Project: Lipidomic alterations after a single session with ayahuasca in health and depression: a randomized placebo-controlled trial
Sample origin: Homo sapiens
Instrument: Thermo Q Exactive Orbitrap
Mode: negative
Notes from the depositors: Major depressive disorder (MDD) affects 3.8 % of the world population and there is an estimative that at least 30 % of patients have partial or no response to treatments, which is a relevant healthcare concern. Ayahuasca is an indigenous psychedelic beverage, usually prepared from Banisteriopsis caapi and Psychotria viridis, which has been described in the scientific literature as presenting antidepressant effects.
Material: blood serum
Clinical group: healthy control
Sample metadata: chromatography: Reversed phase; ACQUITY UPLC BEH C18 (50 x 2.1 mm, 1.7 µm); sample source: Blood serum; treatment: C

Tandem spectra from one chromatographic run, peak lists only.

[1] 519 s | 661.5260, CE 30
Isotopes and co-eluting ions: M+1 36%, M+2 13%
[61.9883 86]
[255.2330 1000]
[256.2364 160]

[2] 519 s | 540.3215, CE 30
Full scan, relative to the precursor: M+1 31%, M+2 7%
[59.0138 525]
[61.9883 1000]
[389.2542 85]
[478.3282 78]
[479.3251 95]

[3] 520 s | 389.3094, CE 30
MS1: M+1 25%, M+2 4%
[59.0138 1000]

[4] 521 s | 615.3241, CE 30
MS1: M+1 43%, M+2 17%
[208.9761 110]
[210.9555 43]
[226.9868 1000]
[227.9868 163]
[465.2530 526]
[466.2549 202]
[555.3032 258]
[556.3049 132]

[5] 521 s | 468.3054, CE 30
[59.0138 681]
[60.0171 49]
[61.9883 1000]
[406.2879 90]
[407.2872 71]

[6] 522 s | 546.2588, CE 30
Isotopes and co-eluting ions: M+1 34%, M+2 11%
[59.0138 245]
[61.9883 1000]
[112.9858 63]
[141.0169 255]
[154.9473 256]
[155.9469 99]
[156.9433 98]
[217.0027 43]
[463.2771 76]
[484.2649 61]
[485.2650 54]
[505.2873 42]

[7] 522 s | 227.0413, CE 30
[59.0138 1000]

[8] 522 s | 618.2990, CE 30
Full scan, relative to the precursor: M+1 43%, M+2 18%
[61.9883 1000]
[226.9868 124]
[227.9870 82]
[228.9838 80]
[466.2546 87]
[467.2521 67]
[556.3036 46]
[557.3021 52]

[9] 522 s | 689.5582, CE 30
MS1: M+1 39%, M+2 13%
[61.9883 150]
[281.2486 46]
[283.2642 1000]
[284.2676 186]

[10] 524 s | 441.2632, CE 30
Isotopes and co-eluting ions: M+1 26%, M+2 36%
[59.0136 1000]
[61.9883 810]
[168.8908 421]
[179.9102 393]
[217.0034 522]
[398.3620 445]

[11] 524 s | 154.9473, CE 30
[59.0138 1000]
[154.9473 370]

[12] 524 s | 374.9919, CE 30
[59.0138 402]
[174.9924 195]
[217.0029 1000]
[218.0061 72]
[226.9869 110]
[274.8811 57]
[314.8737 97]
[374.9922 45]

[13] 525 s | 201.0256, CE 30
[59.0138 1000]
[157.0357 94]
[174.9924 48]
[199.1701 41]
[201.0254 202]

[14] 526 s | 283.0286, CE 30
[59.0138 540]
[157.0356 84]
[200.9436 52]
[201.0254 1000]
[202.0273 187]
[202.9880 105]
[217.0033 51]
[281.2488 411]

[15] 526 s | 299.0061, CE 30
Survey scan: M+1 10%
[59.0138 640]
[174.9924 236]
[217.0029 1000]
[218.0063 82]
[297.1528 81]

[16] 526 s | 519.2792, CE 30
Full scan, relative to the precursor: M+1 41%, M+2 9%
[68.9957 342]
[112.9856 1000]
[159.0846 159]

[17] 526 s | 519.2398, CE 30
[68.9957 354]
[112.9856 1000]
[159.0845 188]

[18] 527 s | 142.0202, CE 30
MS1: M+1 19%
[59.0138 1000]

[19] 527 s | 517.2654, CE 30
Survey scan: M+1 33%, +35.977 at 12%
[68.9957 200]
[91.0221 47]
[112.9856 655]
[159.0845 1000]
[160.0867 91]

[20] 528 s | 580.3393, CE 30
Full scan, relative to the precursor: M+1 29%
[59.0138 253]
[61.9883 1000]
[128.0103 95]
[173.1183 43]
[220.1467 288]
[221.1541 297]
[346.1765 266]
[347.1809 46]
[362.1704 74]
[391.1749 318]
[392.1790 63]
[563.5045 63]
[580.3394 654]

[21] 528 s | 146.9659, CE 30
[61.9883 1000]

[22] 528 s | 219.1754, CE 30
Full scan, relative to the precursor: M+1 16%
[59.0138 1000]
[60.0172 119]
[61.9883 71]
[174.9924 368]
[175.9956 108]
[178.9854 67]
[217.0028 205]
[219.1753 930]

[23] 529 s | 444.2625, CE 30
[59.0139 1000]
[61.9882 429]
[70.9708 152]
[71.0753 154]
[91.9185 481]
[202.9856 221]
[217.0044 255]
[310.1989 218]
[353.9845 184]
[359.1535 222]
[363.0047 172]

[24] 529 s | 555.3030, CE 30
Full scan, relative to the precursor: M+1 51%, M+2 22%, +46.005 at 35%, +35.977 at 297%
[59.0138 61]
[61.9882 59]
[208.9760 153]
[210.9554 94]
[226.9868 1000]
[227.9868 162]
[244.9971 52]
[447.2417 45]
[465.2531 550]
[466.2549 203]
[555.3023 111]

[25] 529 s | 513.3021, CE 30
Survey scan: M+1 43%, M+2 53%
[59.0138 344]
[61.9883 1000]
[91.9190 77]
[430.8534 40]

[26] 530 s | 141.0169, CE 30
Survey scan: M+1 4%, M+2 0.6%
[59.0138 1000]

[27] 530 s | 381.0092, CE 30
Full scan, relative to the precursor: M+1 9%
[59.0138 162]
[61.9883 184]
[174.9923 111]
[217.0029 1000]
[218.0060 77]
[283.2641 77]

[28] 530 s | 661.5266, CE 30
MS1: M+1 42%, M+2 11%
[61.9883 105]
[255.1971 62]
[255.2330 1000]
[256.2364 161]

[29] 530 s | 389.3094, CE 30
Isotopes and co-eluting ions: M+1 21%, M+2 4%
[59.0138 1000]

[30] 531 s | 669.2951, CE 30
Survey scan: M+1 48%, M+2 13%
[59.0138 42]
[61.9883 47]
[68.9957 324]
[112.9856 1000]

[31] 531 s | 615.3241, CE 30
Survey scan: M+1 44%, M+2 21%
[208.9763 116]
[210.9556 62]
[226.9868 1000]
[227.9871 152]
[465.2531 534]
[466.2550 212]
[467.2527 43]
[555.3029 285]
[556.3047 139]

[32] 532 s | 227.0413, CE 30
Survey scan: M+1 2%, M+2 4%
[59.0138 1000]

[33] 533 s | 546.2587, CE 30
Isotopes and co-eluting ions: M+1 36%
[59.0138 221]
[61.9883 1000]
[112.9856 47]
[141.0169 233]
[154.9473 244]
[155.9469 94]
[156.9433 80]
[217.0028 48]
[463.2770 99]
[484.2650 49]
[485.2632 43]
[505.2891 55]

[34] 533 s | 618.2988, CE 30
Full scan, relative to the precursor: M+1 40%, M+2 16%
[61.9883 1000]
[226.9868 165]
[227.9870 118]
[228.9837 106]
[465.2529 46]
[466.2549 110]
[467.2530 96]
[556.3038 51]
[557.3019 56]

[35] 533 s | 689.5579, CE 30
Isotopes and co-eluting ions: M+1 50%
[61.9883 195]
[283.2642 1000]
[284.2677 158]

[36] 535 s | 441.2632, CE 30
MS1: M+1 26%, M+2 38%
[59.0138 979]
[61.9883 730]
[137.0352 341]
[217.0030 1000]

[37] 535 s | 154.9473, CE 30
[59.0138 1000]
[113.0606 41]
[154.9473 370]

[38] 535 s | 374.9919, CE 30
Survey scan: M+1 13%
[59.0138 348]
[174.9925 187]
[217.0029 1000]
[218.0062 77]
[226.9868 130]
[314.8736 55]

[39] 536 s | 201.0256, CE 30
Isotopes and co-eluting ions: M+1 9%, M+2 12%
[59.0138 1000]
[157.0356 80]
[159.0148 46]
[174.9924 49]
[199.1705 42]
[201.0254 204]

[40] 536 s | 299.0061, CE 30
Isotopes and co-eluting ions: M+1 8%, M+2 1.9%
[59.0138 554]
[174.9924 237]
[217.0028 1000]
[218.0064 67]
[297.1530 68]

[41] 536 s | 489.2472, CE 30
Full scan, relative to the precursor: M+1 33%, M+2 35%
[82.9541 1000]
[84.9512 100]

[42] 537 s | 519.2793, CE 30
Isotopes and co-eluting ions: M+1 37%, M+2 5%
[68.9957 369]
[112.9856 1000]
[459.3275 50]

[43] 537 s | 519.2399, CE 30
[68.9957 358]
[112.9856 1000]
[459.3274 54]

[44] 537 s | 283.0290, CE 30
[59.0138 493]
[91.9175 58]
[157.0353 70]
[174.9926 67]
[200.9458 52]
[201.0254 1000]
[202.0270 203]
[202.9869 177]
[217.0029 74]
[281.2488 260]

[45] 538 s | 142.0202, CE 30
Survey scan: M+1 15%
[59.0138 1000]

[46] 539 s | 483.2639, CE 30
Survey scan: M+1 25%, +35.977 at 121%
[59.0138 131]
[61.9883 135]
[78.9189 64]
[154.9473 1000]
[155.9468 107]
[172.9579 113]
[483.2629 100]

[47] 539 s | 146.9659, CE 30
[61.9883 1000]

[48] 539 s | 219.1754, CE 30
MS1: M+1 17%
[59.0138 1000]
[60.0171 107]
[61.9883 74]
[174.9923 384]
[175.9958 99]
[178.9853 58]
[217.0028 223]
[219.1752 975]

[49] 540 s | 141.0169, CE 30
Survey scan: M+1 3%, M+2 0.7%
[59.0138 1000]

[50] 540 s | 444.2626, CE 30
[59.0139 1000]
[61.9881 416]
[63.9816 190]
[91.9140 448]
[102.1265 212]
[202.9877 209]
[217.0027 283]
[268.1140 213]

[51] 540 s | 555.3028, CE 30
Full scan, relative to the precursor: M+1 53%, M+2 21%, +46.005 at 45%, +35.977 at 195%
[59.0138 52]
[61.9883 43]
[208.9761 155]
[210.9555 94]
[226.9868 1000]
[227.9868 162]
[244.9972 61]
[447.2426 42]
[465.2530 577]
[466.2549 208]
[555.3024 106]

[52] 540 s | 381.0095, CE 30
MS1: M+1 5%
[59.0138 187]
[61.9883 203]
[174.9924 96]
[217.0029 1000]
[218.0062 72]
[283.2638 59]

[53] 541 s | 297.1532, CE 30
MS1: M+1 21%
[59.0138 422]
[174.9924 206]
[217.0029 1000]
[297.1530 208]

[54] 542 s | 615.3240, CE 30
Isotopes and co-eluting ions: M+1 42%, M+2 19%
[208.9760 111]
[210.9554 66]
[226.9868 1000]
[227.9868 166]
[465.2530 495]
[466.2550 184]
[467.2523 43]
[555.3029 281]
[556.3052 145]

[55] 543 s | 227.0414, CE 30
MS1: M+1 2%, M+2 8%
[59.0138 1000]

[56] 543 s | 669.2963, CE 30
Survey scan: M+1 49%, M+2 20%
[68.9957 339]
[112.9856 1000]

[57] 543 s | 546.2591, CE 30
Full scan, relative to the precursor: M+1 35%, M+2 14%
[59.0138 198]
[61.9883 1000]
[112.9856 41]
[141.0169 193]
[154.9473 202]
[155.9469 80]
[156.9433 76]
[463.2775 87]
[484.2661 41]
[505.2879 50]

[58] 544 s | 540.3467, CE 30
[59.0138 619]
[61.9883 1000]
[389.2539 74]
[478.3279 99]
[479.3254 94]

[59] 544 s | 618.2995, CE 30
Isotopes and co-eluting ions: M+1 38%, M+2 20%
[61.9883 1000]
[226.9868 172]
[227.9870 98]
[228.9837 117]
[465.2530 47]
[466.2550 108]
[467.2531 82]
[556.3049 50]
[557.3034 60]

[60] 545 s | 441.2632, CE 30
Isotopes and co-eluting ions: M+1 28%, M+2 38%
[59.0138 725]
[61.9882 1000]
[75.9199 376]
[183.2026 364]
[217.0031 864]
[375.7101 412]

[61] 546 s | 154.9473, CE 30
[59.0138 1000]
[113.0609 46]
[154.9473 411]

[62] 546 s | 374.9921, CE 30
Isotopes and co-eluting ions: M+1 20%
[59.0138 339]
[174.9924 174]
[217.0029 1000]
[218.0063 80]
[226.9870 70]
[314.8736 57]

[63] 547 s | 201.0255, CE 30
[59.0138 1000]
[157.0355 70]
[159.0148 51]
[174.9923 56]
[201.0254 183]

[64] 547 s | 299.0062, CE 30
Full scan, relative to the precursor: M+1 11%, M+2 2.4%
[59.0138 613]
[174.9923 236]
[217.0028 1000]
[218.0063 67]
[297.1531 72]

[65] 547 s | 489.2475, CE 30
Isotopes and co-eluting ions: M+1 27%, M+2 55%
[82.9541 1000]
[83.0251 42]
[84.9512 104]

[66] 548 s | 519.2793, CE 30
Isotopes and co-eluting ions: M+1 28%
[68.9957 367]
[112.9856 1000]

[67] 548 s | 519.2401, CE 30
[68.9957 365]
[112.9856 1000]

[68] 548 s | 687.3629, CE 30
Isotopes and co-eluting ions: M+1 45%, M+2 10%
[59.0138 130]
[61.9883 818]
[208.9760 238]
[279.2326 238]
[281.2488 521]
[282.9954 383]
[283.2642 269]
[299.0265 1000]
[300.0276 244]
[521.2640 149]
[537.2925 852]
[538.2953 352]
[627.3433 419]
[628.3447 353]

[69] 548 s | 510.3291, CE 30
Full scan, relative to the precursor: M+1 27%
[59.0138 938]
[60.0172 59]
[61.9883 1000]
[406.2883 60]
[448.3372 47]

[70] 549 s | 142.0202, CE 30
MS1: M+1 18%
[59.0138 1000]

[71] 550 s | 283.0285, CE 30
[59.0138 580]
[157.0353 57]
[174.9919 60]
[201.0255 1000]
[202.0273 184]
[202.9880 152]
[203.0236 60]
[217.0027 56]
[281.2487 256]

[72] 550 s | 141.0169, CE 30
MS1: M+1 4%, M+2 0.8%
[59.0138 1000]

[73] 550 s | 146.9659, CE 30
[61.9883 1000]

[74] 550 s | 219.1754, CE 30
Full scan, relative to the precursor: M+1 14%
[59.0138 1000]
[60.0172 120]
[61.9883 80]
[174.9924 363]
[175.9959 105]
[178.9855 55]
[217.0028 202]
[219.1752 986]

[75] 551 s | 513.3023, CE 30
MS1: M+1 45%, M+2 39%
[59.0138 240]
[61.9883 1000]

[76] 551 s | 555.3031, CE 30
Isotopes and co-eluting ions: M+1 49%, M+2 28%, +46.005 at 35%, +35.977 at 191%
[59.0139 41]
[61.9883 43]
[208.9762 155]
[210.9555 92]
[226.9868 1000]
[227.9870 169]
[228.9836 42]
[244.9974 51]
[447.2418 51]
[465.2530 555]
[466.2548 212]
[467.2529 43]
[555.3040 104]

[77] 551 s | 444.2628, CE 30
[59.0139 1000]
[61.9882 355]
[90.8947 160]
[125.8414 161]
[217.0040 342]
[428.4646 186]

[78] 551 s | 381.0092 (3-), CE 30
[174.9924 63]
[217.0029 1000]
[218.0062 76]
[283.2648 46]
[299.0066 40]

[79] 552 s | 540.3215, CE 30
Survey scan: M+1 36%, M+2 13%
[59.0138 588]
[61.9883 1000]
[389.2544 56]
[478.3274 79]
[479.3244 83]

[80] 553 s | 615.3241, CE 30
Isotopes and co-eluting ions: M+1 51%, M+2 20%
[208.9762 122]
[210.9555 58]
[226.9868 1000]
[227.9870 149]
[228.9838 48]
[465.2529 533]
[466.2548 207]
[467.2520 48]
[555.3033 285]
[556.3046 141]

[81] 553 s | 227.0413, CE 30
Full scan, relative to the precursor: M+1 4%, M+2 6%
[59.0138 1000]

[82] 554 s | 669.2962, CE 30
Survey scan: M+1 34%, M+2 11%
[61.9883 42]
[68.9957 354]
[112.9856 1000]

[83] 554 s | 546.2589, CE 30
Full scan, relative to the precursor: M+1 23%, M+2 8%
[59.0138 164]
[61.9883 1000]
[112.9857 58]
[141.0169 161]
[154.9472 132]
[155.9467 58]
[156.9430 49]
[463.2781 78]
[505.2874 40]

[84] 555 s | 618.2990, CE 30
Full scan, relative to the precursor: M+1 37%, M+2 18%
[61.9883 1000]
[226.9867 147]
[227.9870 93]
[228.9837 106]
[466.2542 99]
[467.2532 79]
[556.3068 46]
[557.3036 49]

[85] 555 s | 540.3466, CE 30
[59.0138 568]
[61.9883 1000]
[389.2521 45]
[478.3276 101]
[479.3255 88]

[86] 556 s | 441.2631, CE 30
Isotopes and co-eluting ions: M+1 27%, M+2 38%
[59.0137 862]
[61.9881 1000]
[74.8864 281]
[91.9170 824]
[131.0842 343]
[217.0026 1000]
[230.7480 382]

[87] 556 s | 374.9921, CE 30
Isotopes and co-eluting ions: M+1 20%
[59.0138 356]
[174.9924 180]
[217.0028 1000]
[218.0063 82]
[226.9868 74]
[314.8726 45]

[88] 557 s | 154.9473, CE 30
[59.0138 1000]
[113.0608 41]
[154.9473 385]

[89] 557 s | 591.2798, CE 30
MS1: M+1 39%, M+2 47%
[59.0138 44]
[61.9883 177]
[68.9957 379]
[112.9856 1000]
[226.9868 272]
[227.9881 49]
[465.2541 184]
[466.2560 50]
[555.3010 113]
[556.3054 71]

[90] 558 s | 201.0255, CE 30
[59.0138 1000]
[157.0355 74]
[159.0148 50]
[174.9928 43]
[201.0255 187]

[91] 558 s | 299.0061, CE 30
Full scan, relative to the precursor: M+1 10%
[59.0138 641]
[174.9923 255]
[217.0028 1000]
[218.0061 81]
[297.1529 68]
